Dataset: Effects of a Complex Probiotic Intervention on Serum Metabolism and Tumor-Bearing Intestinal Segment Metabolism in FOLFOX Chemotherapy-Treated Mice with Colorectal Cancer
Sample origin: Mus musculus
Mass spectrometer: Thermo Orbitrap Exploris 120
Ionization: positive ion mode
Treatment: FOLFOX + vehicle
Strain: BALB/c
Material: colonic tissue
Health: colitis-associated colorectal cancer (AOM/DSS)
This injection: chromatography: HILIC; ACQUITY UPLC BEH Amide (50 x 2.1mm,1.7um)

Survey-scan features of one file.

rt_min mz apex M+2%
2.41 524.298 1.4e6 -
2.41 100.076 5.8e5 -
2.41 99.055 5.2e5 -
2.41 256.140 4.6e5 -
2.41 274.165 3.4e5 -
2.41 246.134 2.2e5 -
2.41 225.207 2.2e5 -
2.41 520.243 2.1e5 -
2.42 104.992 3.8e5 -
2.42 797.468 3.5e5 -
2.42 513.300 3.1e5 -
2.42 98.071 2.9e5 -
2.42 180.978 2.2e5 -
2.42 192.123 1.9e5 -
2.42 166.072 1.9e5 -
2.44 132.102 1.5e6 -
2.44 300.180 5.2e5 -
2.44 819.450 2.2e5 -
2.44 126.022 2.1e5 -
2.44 225.084 2.0e5 -
2.44 113.107 1.8e5 -
2.45 601.335 2.5e6 -
2.45 170.081 1.9e6 -
2.45 623.317 1.6e6 -
2.45 219.080 1.3e6 -
2.45 563.336 1.2e6 -
2.45 425.276 9.5e5 -
2.45 639.290 8.7e5 -
2.45 498.283 6.4e5 -
2.45 118.122 5.0e5 -
2.45 618.361 4.2e5 -
2.45 645.299 3.6e5 -
2.45 227.087 3.5e5 -
2.45 116.107 2.9e5 -
2.45 130.122 2.8e5 -
2.45 160.042 2.5e5 -
2.45 341.305 2.3e5 -
2.45 243.060 2.2e5 -
2.45 432.395 1.7e5 -
2.46 203.139 2.3e6 -
2.46 766.413 1.5e6 -
2.46 260.053 1.4e6 -
2.46 283.069 1.3e6 -
2.46 90.091 1.3e6 -
2.46 581.309 7.3e5 -
2.46 442.270 5.8e5 -
2.46 167.083 5.3e5 -
2.46 599.319 5.2e5 -
2.46 256.097 5.0e5 -
2.46 220.108 4.0e5 -
2.46 621.302 3.9e5 -
2.46 286.089 2.6e5 -
2.46 314.181 2.3e5 -
2.46 496.340 2.2e5 -
2.46 151.625 1.9e5 -
2.46 141.005 1.9e5 -
2.46 237.098 1.8e5 -
2.47 244.154 2.4e6 -
2.47 369.112 1.9e6 -
2.47 103.054 1.5e6 -
2.47 210.050 1.3e6 -
2.47 248.076 1.2e6 13
2.47 149.060 1.1e6 -
2.47 518.213 1.0e6 -
2.47 410.192 9.8e5 -
2.47 371.124 9.6e5 -
2.47 264.054 7.7e5 -
2.47 245.059 7.2e5 -
2.47 391.093 6.9e5 -
2.47 407.192 6.8e5 -
2.47 226.024 6.3e5 -
2.47 131.049 6.1e5 -
2.47 270.058 5.8e5 -
2.47 394.161 5.3e5 -
2.47 410.410 5.3e5 -
2.47 392.181 4.6e5 -
2.47 286.035 4.2e5 -
2.47 353.134 3.9e5 -
2.47 413.156 3.9e5 -
2.47 289.103 3.8e5 -
2.47 190.086 3.7e5 -
2.47 282.027 2.9e5 -
2.47 118.065 2.7e5 -
2.47 375.117 2.6e5 -
2.47 332.181 2.5e5 -
2.47 289.011 2.5e5 -
2.47 786.600 2.2e5 -
2.47 211.107 2.0e5 -
2.47 810.599 2.0e5 -
2.47 420.090 1.9e5 -
2.48 638.402 5.3e5 -
2.48 156.149 3.4e5 -
2.48 204.159 3.1e5 -
2.48 114.091 2.8e5 -
2.48 200.997 2.8e5 -
2.48 128.095 2.7e5 -
2.48 159.113 2.1e5 -
2.49 485.268 1.7e6 -
2.49 555.292 8.8e5 -
2.49 85.076 8.2e5 -
2.49 72.081 8.1e5 -
2.49 158.117 6.6e5 -
2.49 573.303 5.3e5 -
2.49 595.285 5.1e5 -
2.49 116.070 4.4e5 -
2.49 192.102 4.0e5 -
2.49 274.212 3.1e5 -
2.49 172.096 2.8e5 -
2.49 734.569 2.7e5 -
2.49 206.045 2.5e5 -
2.49 114.055 2.0e5 -
2.49 391.058 1.7e5 -
2.49 100.095 1.7e5 -
2.49 295.097 1.7e5 -
2.50 146.165 1.4e6 -
2.50 219.134 1.1e6 -
2.50 335.128 1.1e6 -
2.50 337.140 6.4e5 -
2.50 111.016 5.0e5 -
2.50 228.027 5.0e5 -
2.50 703.574 4.7e5 -
2.50 376.207 3.9e5 -
2.50 379.171 3.8e5 -
2.50 244.000 3.8e5 -
2.50 408.395 3.6e5 -
2.50 360.177 3.6e5 -
2.50 304.044 3.0e5 -
2.50 484.228 2.8e5 -
2.50 293.079 2.7e5 -
2.50 156.077 2.7e5 -
2.50 215.139 2.7e5 -
2.50 117.102 2.5e5 -
2.50 319.151 2.2e5 -
2.50 357.109 2.2e5 -
2.52 189.123 2.5e6 -
2.52 255.119 1.4e6 -
2.52 342.170 1.1e6 -
2.52 345.188 1.0e6 -
2.52 133.099 1.0e6 -
2.52 214.092 8.6e5 -
2.52 294.144 7.8e5 -
2.52 112.062 7.7e5 -
2.52 326.192 7.1e5 -
2.52 231.091 6.5e5 -
2.52 176.066 6.3e5 -
2.52 252.102 5.8e5 -
2.52 198.974 5.7e5 -
2.52 384.395 5.5e5 -
2.52 159.091 5.5e5 -
2.52 450.244 5.2e5 -
2.52 170.060 5.1e5 -
2.52 230.070 5.1e5 -
2.52 416.261 5.0e5 -
2.52 271.096 4.8e5 -
2.52 147.113 4.4e5 -
2.52 144.113 4.3e5 -
2.52 248.042 4.2e5 -
2.52 419.279 4.1e5 -
2.52 214.948 3.7e5 -
2.52 361.164 3.7e5 -
2.52 236.124 3.5e5 -
2.52 758.569 3.4e5 -
2.52 348.206 3.4e5 -
2.52 134.114 3.2e5 -
2.52 85.028 3.2e5 -
2.52 329.211 2.9e5 -
2.52 134.032 2.8e5 -
2.52 258.093 2.6e5 -
2.52 150.006 2.5e5 -
2.52 87.093 2.4e5 -
2.52 257.116 2.3e5 -
2.52 249.061 2.3e5 -
2.52 270.109 2.1e5 -
2.52 191.081 2.1e5 -
2.52 284.072 2.0e5 -
2.52 338.147 2.0e5 -
2.52 274.115 1.9e5 -
2.52 296.053 1.9e5 -
2.52 731.605 1.8e5 -
2.52 103.123 1.7e5 -
2.52 784.582 1.7e5 -
2.53 146.060 1.3e6 -
2.53 290.196 9.2e5 -
2.53 174.055 8.6e5 -
2.53 223.108 7.9e5 -
2.53 633.357 7.8e5 -
2.53 173.128 7.6e5 -
2.53 320.127 5.5e5 -
2.53 254.136 4.8e5 -
2.53 173.081 4.8e5 -
2.53 256.118 4.6e5 -
2.53 760.584 4.1e5 -
2.53 258.137 4.0e5 -
2.53 227.042 3.9e5 -
2.53 94.065 3.6e5 -
2.53 253.056 3.5e5 -
2.53 85.030 3.0e5 -
2.53 291.083 2.8e5 -
2.53 782.569 2.5e5 -
2.53 217.111 2.4e5 -
2.53 358.197 2.2e5 -
2.53 203.150 2.0e5 -
2.53 144.081 2.0e5 -
2.53 266.088 2.0e5 -
2.53 362.156 1.9e5 -
2.53 364.152 1.9e5 -
2.53 225.123 1.6e5 -
2.54 202.107 2.5e6 -
2.54 74.096 2.2e6 -
2.54 142.134 1.7e6 -
2.54 184.097 1.1e6 -
2.54 74.071 9.7e5 -
2.54 125.107 6.7e5 -
2.54 236.074 4.8e5 -
2.54 160.097 2.4e5 -
2.54 198.160 1.9e5 -
2.54 446.259 1.7e5 -
2.55 373.182 7.9e5 -
2.55 299.091 7.5e5 -
2.55 264.082 4.3e5 -
2.55 283.114 3.4e5 -
2.55 280.055 2.6e5 -
2.55 407.166 2.4e5 -
2.55 117.048 2.0e5 -
2.56 191.150 1.6e6 -
2.56 247.176 1.4e6 -
2.56 292.198 6.4e5 -
2.56 144.102 3.1e5 -
2.57 216.054 2.5e6 -
2.57 352.244 1.8e6 -
2.57 266.204 1.5e6 -
2.57 165.098 6.9e5 -
2.57 241.103 5.1e5 -
2.57 280.129 2.8e5 -
2.57 130.086 2.5e5 -
2.57 224.113 1.8e5 -
2.58 200.077 2.1e6 -
2.58 218.087 2.5e5 -
2.59 222.183 1.0e6 -
2.62 442.997 1.9e5 -
2.63 394.114 2.1e6 -
2.63 427.023 1.1e6 -
2.63 243.183 1.0e6 -
2.63 378.137 8.5e5 -
2.63 490.187 5.4e5 -
2.63 468.205 4.5e5 -
2.63 512.169 2.5e5 -
2.63 345.187 2.4e5 -
2.63 610.053 2.3e5 -
2.63 353.088 2.2e5 -
2.64 411.050 1.0e6 -
2.64 205.044 7.3e5 -
2.64 214.093 5.2e5 -
2.64 221.018 5.0e5 -
2.64 576.107 2.7e5 -
2.64 416.095 2.6e5 -
2.64 243.984 2.4e5 -
2.64 397.132 1.9e5 -
2.64 236.124 1.8e5 -
2.64 228.010 1.8e5 -
2.64 293.079 1.6e5 -
2.65 236.074 6.1e5 -
2.65 307.122 3.3e5 -
2.65 277.101 2.1e5 -
2.65 225.029 2.0e5 -
2.65 258.093 1.9e5 -
2.65 209.052 1.8e5 -
2.65 176.066 1.8e5 -
2.65 271.097 1.6e5 -
2.65 363.971 1.6e5 -
2.66 555.310 5.2e5 -
2.66 199.039 1.7e5 -
2.67 104.127 3.2e5 -
2.67 267.095 2.0e5 -
2.68 148.114 1.2e6 -
2.68 158.067 1.1e6 -
2.68 147.117 2.9e5 -
2.68 206.077 2.6e5 -
2.68 179.005 2.0e5 -
2.68 322.055 2.0e5 -
2.69 143.035 2.2e5 -
2.69 237.087 1.9e5 -
2.69 323.040 1.9e5 -
2.69 265.052 1.8e5 -
2.71 239.103 1.2e6 -
2.71 182.074 3.8e5 -
2.72 232.049 2.0e6 19
2.72 337.056 7.6e5 -
2.72 321.079 7.5e5 -
2.72 570.321 6.0e5 -
2.72 196.023 5.6e5 -
2.72 180.049 5.3e5 -
2.72 430.316 5.1e5 -
2.72 343.061 4.5e5 -
2.72 359.037 4.5e5 -
2.72 199.101 4.5e5 -
2.72 470.130 4.4e5 -
2.72 412.071 4.3e5 -
2.72 176.139 4.1e5 -
2.72 194.022 3.9e5 -
2.72 117.048 3.5e5 -
2.72 151.058 3.0e5 -
2.72 270.058 2.9e5 -
2.72 235.023 2.7e5 -
2.72 201.160 2.2e5 -
2.72 213.054 2.1e5 -
2.72 298.096 1.8e5 -
2.72 272.983 1.7e5 -
2.73 104.053 1.7e6 -
2.73 189.134 1.4e6 -
2.73 89.035 1.4e6 -
2.73 254.031 1.1e6 16
2.73 138.055 9.8e5 -
2.73 248.026 7.1e5 -
2.73 240.120 5.3e5 -
2.73 229.032 4.6e5 -
2.73 102.055 3.3e5 -
2.73 257.005 2.9e5 -
2.73 144.032 2.6e5 -
2.73 138.041 2.4e5 -
2.73 314.009 2.3e5 -
2.73 285.982 2.1e5 -
2.73 256.094 2.1e5 -
2.73 177.134 1.9e5 -
2.73 159.065 1.9e5 -
2.73 284.099 1.8e5 -
2.73 123.941 1.7e5 -
2.73 330.202 1.7e5 -
2.73 444.014 1.7e5 -
2.74 99.092 2.5e6 -
2.74 127.098 2.3e6 -
2.74 158.012 9.9e5 -
2.74 184.003 8.8e5 -
2.74 184.045 7.8e5 14
2.74 98.975 5.6e5 -
2.74 173.071 5.2e5 -
2.74 263.061 4.4e5 -
2.74 175.108 3.8e5 -
2.74 112.050 3.6e5 -
2.74 286.107 3.5e5 -
2.74 190.097 3.3e5 -
2.74 89.071 3.1e5 -
2.74 104.992 2.9e5 -
2.74 107.967 2.8e5 -
2.74 279.039 2.8e5 -
2.74 157.083 2.4e5 -
2.74 142.976 2.1e5 -
2.74 307.044 1.9e5 -
2.74 262.980 1.7e5 -
2.74 352.009 1.7e5 -
2.75 142.035 1.8e6 -
2.75 166.051 1.3e6 -
2.75 189.123 6.5e5 -
2.75 168.025 5.4e5 -
2.75 199.999 5.4e5 -
2.75 161.071 2.7e5 -
2.75 297.991 2.5e5 -
2.75 154.134 2.3e5 -
2.75 307.062 2.1e5 -
2.75 240.003 2.1e5 -
2.75 158.972 1.8e5 -
2.75 247.004 1.7e5 -
2.75 206.027 1.7e5 -
2.75 171.113 1.7e5 -
2.76 124.024 2.3e6 40
2.76 89.034 1.2e6 -
2.76 199.001 1.0e6 -
2.76 200.023 8.4e5 -
2.76 200.996 4.2e5 -
2.76 125.025 2.7e5 -
2.76 152.070 2.3e5 -
2.76 250.080 2.1e5 -
2.77 215.139 1.5e6 -
2.77 189.018 1.4e6 -
2.77 202.118 1.3e6 -
2.77 142.134 1.1e6 -
2.77 111.055 6.3e5 -
2.77 125.107 5.2e5 -
2.77 173.139 4.6e5 -
2.77 145.108 3.8e5 -
2.77 136.062 3.6e5 -
2.77 117.102 3.4e5 -
2.77 428.301 2.9e5 -
2.77 116.082 2.8e5 -
2.77 137.046 2.5e5 -
2.77 165.065 2.3e5 -
2.77 112.061 1.8e5 -
2.77 88.087 1.8e5 -
2.77 100.076 1.7e5 -
2.78 168.090 2.5e6 -
2.78 230.044 1.3e6 -
2.78 171.076 1.2e6 -
2.78 122.081 4.4e5 -
2.78 178.124 4.4e5 -
2.78 207.028 3.4e5 -
2.78 130.050 2.9e5 -
2.78 228.098 2.6e5 -
2.78 303.145 2.4e5 -
2.78 163.050 2.4e5 -
2.78 291.016 2.1e5 -
